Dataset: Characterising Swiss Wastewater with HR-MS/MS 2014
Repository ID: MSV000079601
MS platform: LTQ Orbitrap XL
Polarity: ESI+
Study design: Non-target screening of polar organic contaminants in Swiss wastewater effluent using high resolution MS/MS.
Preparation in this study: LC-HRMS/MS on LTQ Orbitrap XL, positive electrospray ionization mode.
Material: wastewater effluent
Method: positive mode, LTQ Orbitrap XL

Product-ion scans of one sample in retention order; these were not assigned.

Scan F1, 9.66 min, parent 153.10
66.95 4
68.92 4
82.87 100
83.94 40
93.12 4
95.00 2
107.05 13
111.08 13
120.95 86
125.03 8
134.88 34

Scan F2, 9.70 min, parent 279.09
148.84 5
200.42 2
200.93 100
204.41 3
204.96 13
210.95 2
219.02 3
246.99 23
251.04 5
261.01 10
261.99 3

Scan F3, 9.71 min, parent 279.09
53.46 4
61.53 3
63.51 3
86.93 4
99.73 4
112.25 4
124.67 4
124.87 3
127.12 4
135.89 4
146.41 4
149.02 22
149.13 4
158.99 4
171.10 7
178.59 3
196.00 5
201.05 18
219.06 7
225.68 3
247.07 5
279.09 100

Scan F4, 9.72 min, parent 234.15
119.03 2
119.89 3
132.94 3
133.97 3
146.08 5
147.96 18
157.80 2
160.06 8
175.07 4
176.02 9
188.06 5
193.08 2
198.88 6
205.99 11
216.06 8
216.91 100

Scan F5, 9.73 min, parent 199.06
71.89 23
84.89 2
96.98 3
99.90 8
107.08 2
109.09 4
124.93 23
125.94 100
128.01 4
135.03 8
141.03 5
143.07 5
152.99 5
163.02 4
166.88 16
170.99 4
180.95 18

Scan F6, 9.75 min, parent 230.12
85.98 5
98.02 5
123.99 14
129.01 2
132.97 18
145.02 26
152.01 6
173.91 100
184.78 5
185.73 5
187.92 14
197.98 11
202.15 3
211.99 16
212.89 23

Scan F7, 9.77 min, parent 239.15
71.90 5
77.93 36
90.92 4
148.93 14
149.97 8
159.04 4
166.18 3
170.83 9
182.01 88
183.04 4
190.98 29
191.92 86
195.00 38
196.03 43
196.95 100
197.52 3
203.20 3
207.10 21
210.90 4
220.94 29
222.11 15

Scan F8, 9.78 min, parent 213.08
72.00 24
77.89 100
82.87 3
87.93 18
121.00 3
131.10 3
135.03 7
138.09 3
139.09 6
141.00 6
142.88 5
152.98 5
154.95 3
167.04 8
169.02 5
170.15 3
170.96 77
176.81 4
180.87 19
185.15 12
195.05 43
196.12 3

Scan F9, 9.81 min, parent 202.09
124.02 15
132.04 7
145.00 4
145.81 100
159.00 3
160.08 7
165.80 3
169.93 23
172.93 13
173.87 16
183.98 38
185.01 23
187.03 3

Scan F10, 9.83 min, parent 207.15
71.94 20
88.85 36
100.88 4
104.90 3
129.02 13
132.89 65
144.87 32
147.09 5
150.97 100
160.95 3
162.99 7
165.05 21
174.86 18
178.92 11
189.00 33
190.02 9

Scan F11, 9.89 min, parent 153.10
69.03 10
69.94 13
82.97 100
83.83 75
92.97 17
94.92 4
96.92 4
107.22 8
110.95 32
120.91 83
135.14 44
135.93 15
139.00 19

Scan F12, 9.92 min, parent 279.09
75.33 3
90.08 3
126.86 3
129.78 3
131.66 3
132.72 4
133.05 4
149.02 20
163.61 3
171.10 23
171.15 3
172.93 4
201.05 8
208.25 4
247.07 100
256.55 3
265.23 3
267.50 3
279.09 50

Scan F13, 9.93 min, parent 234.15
120.07 6
129.03 2
132.85 7
133.98 5
145.90 27
147.01 4
148.03 37
158.01 3
160.01 39
173.91 65
174.94 25
176.11 13
177.05 6
185.89 3
188.11 24
189.09 3
190.17 2
192.11 9
202.06 3
206.09 29
216.13 19
216.98 100

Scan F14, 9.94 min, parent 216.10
81.94 3
85.93 4
97.94 9
109.89 15
116.92 2
119.01 4
130.90 8
132.87 13
145.08 14
151.93 3
156.99 5
170.98 10
173.01 100
173.88 21
181.03 3
188.17 5
198.01 33
199.00 30

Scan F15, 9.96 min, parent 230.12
85.88 18
97.96 8
99.94 9
116.94 9
119.01 7
143.01 3
144.98 95
145.94 11
173.92 36
185.07 21
186.85 3
187.95 100
197.97 6
212.05 11
212.95 8

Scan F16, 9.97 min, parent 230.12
54.04 6
57.33 5
60.10 5
78.86 6
81.25 6
96.84 5
105.66 5
108.08 6
115.05 7
117.07 19
119.09 10
145.10 100
146.02 54
147.10 5
174.05 16
177.14 5
188.07 20
230.15 21

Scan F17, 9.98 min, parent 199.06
71.98 21
74.08 4
99.93 5
124.90 21
125.97 100
128.04 5
134.91 6
139.18 3
141.01 4
152.88 4
163.10 2
166.99 15
171.04 6
180.92 12
182.05 3

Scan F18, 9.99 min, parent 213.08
70.04 6
71.91 18
77.89 100
82.85 3
87.90 17
96.99 3
110.89 5
123.11 3
139.09 5
140.92 11
152.78 4
154.82 3
156.98 6
158.88 4
162.09 4
168.99 3
171.13 66
177.11 12
181.00 37
184.95 4
194.93 34
196.09 9

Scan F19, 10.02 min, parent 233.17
146.03 2
146.90 6
174.02 3
174.92 9
178.95 100
187.96 9
188.93 30
192.95 43
199.99 10
207.12 3
217.10 19
218.09 10

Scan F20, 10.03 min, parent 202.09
96.02 3
100.10 2
102.04 3
116.96 4
118.96 11
123.93 21
131.87 8
141.86 4
144.99 35
145.91 100
155.98 3
157.03 10
157.95 3
159.14 3
167.03 7
170.04 14
172.98 95
174.10 14
183.95 44
184.97 64

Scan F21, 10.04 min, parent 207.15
71.89 39
88.45 2
88.98 47
90.72 2
100.83 9
102.82 2
110.96 2
128.89 8
131.90 5
132.89 96
136.94 3
145.05 39
150.99 100
160.95 7
162.97 6
165.02 35
170.93 4
174.83 43
178.99 21
188.04 3
188.93 36
189.91 13

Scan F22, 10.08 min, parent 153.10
69.92 3
82.96 77
83.98 74
84.95 13
106.83 14
109.04 18
110.93 26
120.98 100
124.88 6
135.04 42
136.17 3
138.83 3

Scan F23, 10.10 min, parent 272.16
104.05 3
124.00 4
125.88 3
128.12 4
139.95 3
156.16 8
160.03 3
167.95 3
173.14 17
184.91 8
187.01 24
187.84 3
195.15 7
199.02 75
199.83 8
212.25 5
226.03 3
228.22 6
231.97 3
240.22 3
254.06 100
255.16 25

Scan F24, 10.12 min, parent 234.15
146.03 9
147.05 2
148.03 14
158.02 2
159.93 9
173.97 94
174.88 6
176.07 6
177.89 100
188.06 6
205.99 13
216.24 3
217.03 6

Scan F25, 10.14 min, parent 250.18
122.92 5
154.72 4
158.86 5
161.94 4
167.12 3
171.11 17
172.01 100
174.18 15
180.11 4
182.82 12
183.88 4
186.53 5
189.89 20
192.09 6
204.09 6
208.09 6
215.07 8
218.04 24
221.15 6
232.10 53
233.09 78
235.06 8

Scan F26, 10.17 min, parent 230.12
80.94 3
85.93 15
97.95 9
99.89 13
116.88 9
119.02 14
123.90 3
131.03 3
143.00 3
145.00 100
156.98 6
173.94 48
183.05 4
184.34 3
185.01 45
187.05 9
187.96 56
195.13 10
197.94 4
202.07 3
212.09 20
213.10 11

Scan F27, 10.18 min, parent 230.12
61.05 7
72.38 8
75.63 7
81.26 8
86.23 8
89.61 6
91.34 7
117.07 25
119.09 27
120.32 8
122.07 7
145.10 100
146.02 20
146.52 7
156.31 7
174.05 12
182.39 6
185.13 12
188.07 9
191.77 7
198.53 8
230.15 56

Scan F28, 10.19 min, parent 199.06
71.85 36
73.90 2
81.00 2
83.03 2
96.87 2
99.85 2
106.95 2
124.97 26
125.96 100
128.00 5
134.94 16
141.11 4
163.04 14
166.83 18
170.92 4
180.97 25
181.86 3
184.10 3

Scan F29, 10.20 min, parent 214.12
95.99 3
98.04 13
103.84 4
110.02 5
111.94 4
117.02 6
119.02 7
131.09 3
132.86 8
144.97 6
152.10 11
154.97 8
156.94 11
171.05 12
172.95 36
173.87 83
180.88 12
183.88 5
186.95 4
188.05 23
198.04 29
199.01 100

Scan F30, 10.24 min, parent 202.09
101.77 2
119.00 3
123.95 18
132.02 6
142.05 3
144.97 28
145.88 100
150.75 2
157.11 3
166.95 5
169.98 20
172.95 40
174.21 3
184.02 26
185.03 65
186.97 3

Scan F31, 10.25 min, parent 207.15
71.97 17
88.96 36
100.82 2
106.78 3
128.94 5
131.21 2
132.92 100
136.93 4
145.00 32
146.98 9
150.90 89
161.08 7
163.93 4
164.96 24
174.12 2
174.93 21
178.99 8
188.87 25
189.85 11
191.98 5

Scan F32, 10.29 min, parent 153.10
83.03 94
83.98 63
84.97 9
96.79 6
110.83 20
120.84 100
125.00 33
135.14 72
136.15 33
139.08 3

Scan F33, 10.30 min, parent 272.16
112.03 5
128.12 15
129.09 5
132.92 5
145.10 6
170.99 10
173.08 12
187.02 26
197.96 6
198.85 100
211.19 5
226.10 5
227.16 5
229.24 4
230.00 4
236.12 3
237.03 10
240.10 19
244.19 3
245.08 4
254.05 73
255.02 44

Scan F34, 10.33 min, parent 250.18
122.12 10
126.07 7
155.84 18
158.95 10
162.05 6
164.07 13
164.82 7
170.90 12
171.98 33
180.12 8
189.91 19
193.91 10
204.08 18
213.83 8
215.05 22
217.81 21
221.01 11
222.06 35
223.04 22
231.86 69
233.00 100
234.04 6

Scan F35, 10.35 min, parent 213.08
72.04 43
73.11 8
77.97 100
82.84 6
87.88 25
95.13 5
115.01 4
124.87 4
135.03 11
138.99 4
140.96 4
154.94 3
156.81 10
167.29 6
169.37 3
170.08 6
170.95 84
177.14 19
180.91 48
185.14 10
195.02 73
195.96 12

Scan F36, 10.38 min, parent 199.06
71.87 27
73.99 2
97.07 4
99.92 8
111.14 4
116.97 3
124.93 34
125.94 100
127.02 2
135.01 8
138.99 3
141.02 4
153.17 3
163.16 6
166.98 15
171.12 6
180.97 21
182.01 5

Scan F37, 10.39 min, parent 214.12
97.89 3
107.13 3
109.94 3
112.05 6
118.97 4
128.92 3
131.01 13
133.06 3
145.10 6
145.98 3
152.01 5
156.93 5
159.98 4
163.07 4
170.99 23
172.96 22
173.94 100
181.04 5
188.13 17
197.95 29
198.92 68
200.94 3

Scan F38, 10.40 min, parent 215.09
71.97 12
103.01 6
105.92 77
108.07 5
114.73 10
120.93 6
130.89 29
145.06 12
150.96 100
156.94 10
159.01 20
167.08 5
172.05 11
172.93 13
178.86 6
182.98 20
186.03 20
186.98 90
188.01 10
196.96 53
197.87 16
214.73 5

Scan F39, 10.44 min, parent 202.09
102.05 3
123.98 13
131.94 5
145.05 2
145.86 100
166.07 3
167.15 4
170.05 14
173.15 2
173.97 12
183.92 15
185.02 20

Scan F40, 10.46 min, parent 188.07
127.89 4
132.04 7
142.04 5
145.38 2
145.88 74
153.01 5
155.11 9
155.72 11
156.25 4
157.04 21
158.01 14
159.99 8
170.03 5
171.02 8
172.90 100

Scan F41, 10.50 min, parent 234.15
148.08 2
155.08 2
156.09 6
157.10 14
158.07 11
158.10 8
172.09 2
173.09 40
178.08 7
184.09 2
188.11 100
234.15 4

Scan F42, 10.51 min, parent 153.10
83.03 75
83.91 89
93.22 7
95.02 9
97.03 9
106.83 3
108.90 22
110.94 14
120.33 3
120.90 100
122.95 12
124.92 3
134.94 42
139.04 20

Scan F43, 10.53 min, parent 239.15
71.89 8
77.99 11
90.94 4
105.04 5
133.13 3
146.92 6
160.99 17
171.13 6
179.01 4
181.94 100
183.04 4
191.18 5
191.98 5
195.05 33
195.89 3
196.93 11
206.94 22
210.99 4
221.13 45
222.00 11
224.03 3
230.30 4

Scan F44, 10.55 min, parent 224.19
90.87 14
97.98 8
141.05 47
141.93 10
147.89 38
157.11 4
157.91 4
163.11 4
169.98 100
179.93 6
180.96 47
182.15 5
183.99 55
193.07 26
194.04 7
197.95 5
199.02 9
207.26 4
208.04 83
209.02 13
210.96 6
216.60 11

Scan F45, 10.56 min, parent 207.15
71.85 35
80.93 4
88.87 39
101.06 4
129.00 11
131.89 5
132.89 58
136.96 4
145.00 21
150.94 100
162.01 2
162.98 4
164.89 37
171.06 2
174.89 15
179.10 2
189.02 19
189.81 9

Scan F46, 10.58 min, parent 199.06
71.86 31
73.95 7
84.94 3
97.01 3
99.98 4
107.16 2
108.72 3
124.89 23
125.94 100
127.96 6
134.97 9
139.07 11
141.95 2
162.98 10
167.02 22
168.96 3
171.16 8
180.92 32

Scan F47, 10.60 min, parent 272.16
104.87 4
132.32 7
132.96 4
139.99 6
171.02 21
173.01 5
184.94 5
189.16 4
198.89 100
210.89 4
212.17 7
214.11 4
229.99 6
231.14 13
235.86 4
239.94 28
241.06 5
244.00 5
254.10 68
255.08 54
262.53 4
263.54 4

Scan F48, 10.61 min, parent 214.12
85.94 6
98.09 2
99.99 2
103.73 3
110.04 3
118.89 3
131.07 4
132.97 7
145.98 2
147.06 2
155.14 3
157.14 2
159.99 3
167.03 4
171.09 19
173.00 17
173.91 100
179.97 3
183.96 7
187.98 20
198.05 17
199.01 45

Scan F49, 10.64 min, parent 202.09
101.97 4
119.05 3
124.04 8
131.91 5
137.99 5
145.93 100
159.07 2
166.06 5
169.87 19
172.92 3
174.00 11
184.11 9
185.00 23

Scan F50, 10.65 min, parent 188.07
109.97 4
120.88 3
132.05 31
136.12 3
140.63 4
145.03 3
145.89 100
154.96 3
155.97 7
157.99 5
158.94 3
159.70 2
160.21 13
170.10 24
170.99 17
173.02 39

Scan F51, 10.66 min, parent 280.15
121.01 4
142.97 6
183.06 2
184.95 2
212.00 14
219.89 16
247.93 100
251.79 4
262.16 6
263.07 36

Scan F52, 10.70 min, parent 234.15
119.04 3
119.97 4
145.96 13
147.89 12
160.00 11
175.01 7
176.04 4
178.05 16
187.97 100
201.90 2
206.03 10
216.03 13
217.07 48

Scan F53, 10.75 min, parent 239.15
71.97 3
77.85 10
88.90 3
132.85 3
146.96 21
160.96 8
166.04 6
170.91 4
179.15 4
182.09 100
183.03 5
192.14 2
192.99 4
195.12 49
196.89 11
202.90 9
207.04 23
211.14 4
220.55 13
221.07 78
222.01 10

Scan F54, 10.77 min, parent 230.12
80.87 5
85.93 19
97.93 54
109.97 6
116.94 19
118.85 26
123.97 7
125.93 25
138.00 65
142.90 6
145.00 63
157.01 8
171.08 41
173.92 100
184.99 11
187.21 6
187.87 15
195.03 8
197.84 6
202.13 17
212.01 25
213.02 17

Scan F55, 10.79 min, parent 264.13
177.12 8
177.81 9
179.01 39
186.06 8
190.18 12
190.88 15
198.93 7
200.00 18
201.18 16
203.07 9
204.17 7
218.06 14
219.05 16
221.24 9
222.04 81
229.21 20
231.92 12
236.01 24
244.03 22
246.03 100
246.90 54
249.32 11

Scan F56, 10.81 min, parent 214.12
83.92 11
103.95 2
104.99 2
109.87 3
119.06 4
129.15 2
130.88 2
132.88 100
145.04 2
157.06 3
171.01 11
173.00 18
173.91 71
181.10 5
184.11 5
187.06 2
188.10 9
198.04 20
198.92 18

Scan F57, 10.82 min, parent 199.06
71.91 21
74.07 4
96.96 3
99.95 6
112.93 4
124.93 32
126.05 100
126.88 2
128.03 4
129.10 5
135.06 12
138.92 8
141.01 3
142.15 3
142.95 4
145.01 2
149.13 3
156.05 2
163.05 6
166.89 22
171.02 6
180.93 24

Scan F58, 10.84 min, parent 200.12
95.97 3
102.04 3
124.03 9
131.96 7
145.09 3
145.90 100
170.03 18
173.17 2
174.05 61
184.02 43
184.88 19
187.14 2

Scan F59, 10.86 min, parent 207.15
71.92 20
88.86 39
101.00 3
128.94 3
132.94 71
137.01 5
142.80 2
144.94 26
149.16 8
150.94 100
161.08 4
165.03 33
173.82 4
174.94 22
179.05 7
188.98 16
189.93 7
190.91 2

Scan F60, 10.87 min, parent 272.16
104.03 11
119.26 8
124.04 22
132.87 6
139.92 6
145.11 5
168.88 5
171.02 20
184.08 22
184.83 7
198.97 100
209.11 7
214.17 18
215.93 13
226.08 7
227.16 7
229.09 8
230.00 8
240.11 15
244.00 19
254.09 77
255.08 27
